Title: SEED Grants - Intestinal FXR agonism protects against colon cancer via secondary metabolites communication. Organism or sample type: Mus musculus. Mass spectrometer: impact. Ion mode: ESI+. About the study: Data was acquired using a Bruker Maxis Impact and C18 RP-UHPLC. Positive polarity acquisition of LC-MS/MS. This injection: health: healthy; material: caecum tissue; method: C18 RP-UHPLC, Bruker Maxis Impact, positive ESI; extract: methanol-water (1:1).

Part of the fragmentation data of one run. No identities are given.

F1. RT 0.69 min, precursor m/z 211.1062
80.048 0.070
93.047 0.044
94.064 0.031
106.064 0.032
107.043 0.039
111.094 0.052
115.907 0.039
119.050 0.037
120.081 0.155
122.058 0.056
122.097 0.036
124.033 0.036
133.079 0.039
140.071 0.037
146.059 0.032
146.077 0.031
148.073 0.044
148.093 0.036
149.108 1.000
150.111 0.198
160.064 0.049
161.074 0.031
164.074 0.045
170.912 0.045
188.922 0.037
191.121 0.168
192.123 0.034
209.127 0.181

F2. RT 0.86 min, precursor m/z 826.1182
146.058 0.018
188.071 0.296
189.076 0.028
205.097 0.093
206.101 0.015
540.009 0.022
622.029 1.000
623.033 0.129
624.033 0.023

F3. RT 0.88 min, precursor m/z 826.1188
146.059 0.018
188.070 0.322
189.073 0.035
205.097 0.063
206.102 0.011
540.008 0.016
622.029 1.000
623.031 0.122
624.031 0.010

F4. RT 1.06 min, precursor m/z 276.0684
105.032 0.020
112.111 0.014
121.008 0.023
130.073 0.015
131.050 0.017
137.003 0.031
144.077 0.021
149.004 0.141
150.006 0.027
150.996 0.015
151.018 0.016
163.021 0.026
171.082 0.021
177.001 0.018
178.007 0.021
188.020 0.034
190.033 0.086
192.028 0.015
204.047 0.020
205.064 0.015
216.011 0.075
217.017 0.042
218.012 0.017
232.081 0.049
257.190 0.016
258.059 0.217
259.065 0.015
276.068 1.000

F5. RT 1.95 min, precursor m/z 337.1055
92.053 0.053
122.078 0.079
130.038 0.064
131.082 0.060
132.079 0.058
151.009 0.091
156.044 0.060
169.013 0.126
175.030 0.060
175.091 0.054
179.081 0.081
182.023 0.070
203.081 0.106
220.046 0.109
223.138 0.058
224.142 0.058
228.116 0.058
234.123 1.000
235.129 0.224
258.979 0.064
261.106 0.053
264.893 0.052
283.079 0.060
298.031 0.074
299.097 0.072
335.167 0.071

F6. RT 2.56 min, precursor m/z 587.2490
102.073 0.076
107.051 0.077
126.073 0.076
148.058 0.084
150.043 0.082
197.091 0.086
225.106 0.109
232.130 0.081
237.044 0.080
269.177 0.174
286.103 0.099
297.123 0.081
299.091 0.079
301.072 1.000
302.076 0.128
332.129 0.102
345.154 0.097
384.689 0.075
391.241 0.081
410.765 0.095
453.083 0.090
469.159 0.125
475.249 0.110
508.539 0.075
518.186 0.084
525.631 0.079
558.011 0.105
585.192 0.094

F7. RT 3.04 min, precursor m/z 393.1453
95.057 0.079
99.084 0.056
109.063 0.061
130.068 0.082
136.073 0.056
159.088 0.065
162.067 0.058
164.039 0.057
177.091 0.063
178.061 0.063
183.116 0.053
187.085 0.066
191.067 0.060
195.108 0.049
200.125 0.064
204.129 0.051
214.101 0.059
222.067 0.068
225.099 0.060
247.106 0.049
247.172 0.057
250.150 0.063
311.694 0.054
337.155 0.064
347.135 0.102
348.140 0.129
354.203 0.064
393.144 1.000

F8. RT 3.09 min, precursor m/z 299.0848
103.053 0.055
120.081 0.226
130.063 0.049
155.059 0.058
173.023 0.083
181.087 0.073
186.034 0.060
189.019 0.043
194.084 0.045
196.102 0.045
211.037 0.062
211.123 0.181
213.046 0.589
214.055 0.274
221.106 0.082
222.115 0.081
223.115 0.079
224.121 0.048
227.067 0.117
228.152 0.044
240.037 0.124
240.069 0.045
255.095 1.000
256.097 0.157
257.092 0.067
265.989 0.047
281.085 0.070
299.086 0.385

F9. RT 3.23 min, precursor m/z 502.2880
120.080 0.105
156.075 0.124
175.123 0.076
178.084 0.072
179.067 0.116
180.098 0.098
208.058 0.115
235.145 0.214
236.126 1.000
237.104 0.086
237.132 0.106
238.135 0.084
245.132 0.073
250.138 0.095
262.093 0.088
306.215 0.071
307.196 0.166
309.118 0.068
310.178 0.078
311.091 0.069
324.230 0.093
330.088 0.073
370.202 0.102
399.181 0.088
423.321 0.110
485.261 0.082
500.289 0.100
502.286 0.226

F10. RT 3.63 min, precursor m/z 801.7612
126.054 0.094
136.074 0.142
157.094 0.141
185.090 0.311
187.109 1.000
188.108 0.101
196.112 0.091
197.095 0.086
197.129 0.101
251.101 0.096
258.145 0.118
271.059 0.271
284.165 0.280
342.141 0.106
355.239 0.095
378.170 0.147
383.227 0.405
384.245 0.102
399.136 0.098
496.309 0.112
622.026 0.092
634.301 0.086
648.910 0.109
689.303 0.083
706.352 0.124
716.384 0.088
727.959 0.084
739.382 0.140

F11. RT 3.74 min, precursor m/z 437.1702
146.063 0.024
147.113 0.028
167.063 0.037
182.098 0.027
291.061 0.023
291.083 0.029
292.227 0.022
306.051 0.031
306.074 0.024
316.055 0.051
318.058 0.035
319.054 0.022
323.087 0.032
334.073 0.067
346.074 0.025
348.086 0.084
349.074 0.105
350.074 0.045
366.099 0.100
367.087 0.030
378.097 1.000
379.100 0.190
380.093 0.021
391.121 0.022
418.193 0.024
419.171 0.038
420.146 0.410
421.154 0.077

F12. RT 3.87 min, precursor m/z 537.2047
123.064 0.021
130.087 0.042
147.115 0.068
171.075 0.026
175.118 0.022
180.075 0.023
182.096 1.000
183.102 0.078
187.112 0.024
206.109 0.020
210.121 0.020
213.124 0.022
244.083 0.033
250.118 0.030
286.139 0.022
331.127 0.021
337.257 0.030
355.267 0.034
368.800 0.020
422.176 0.027
476.183 0.020
483.369 0.048
501.372 0.063
502.368 0.020
519.384 0.123
520.376 0.032
522.374 0.022
534.278 0.021
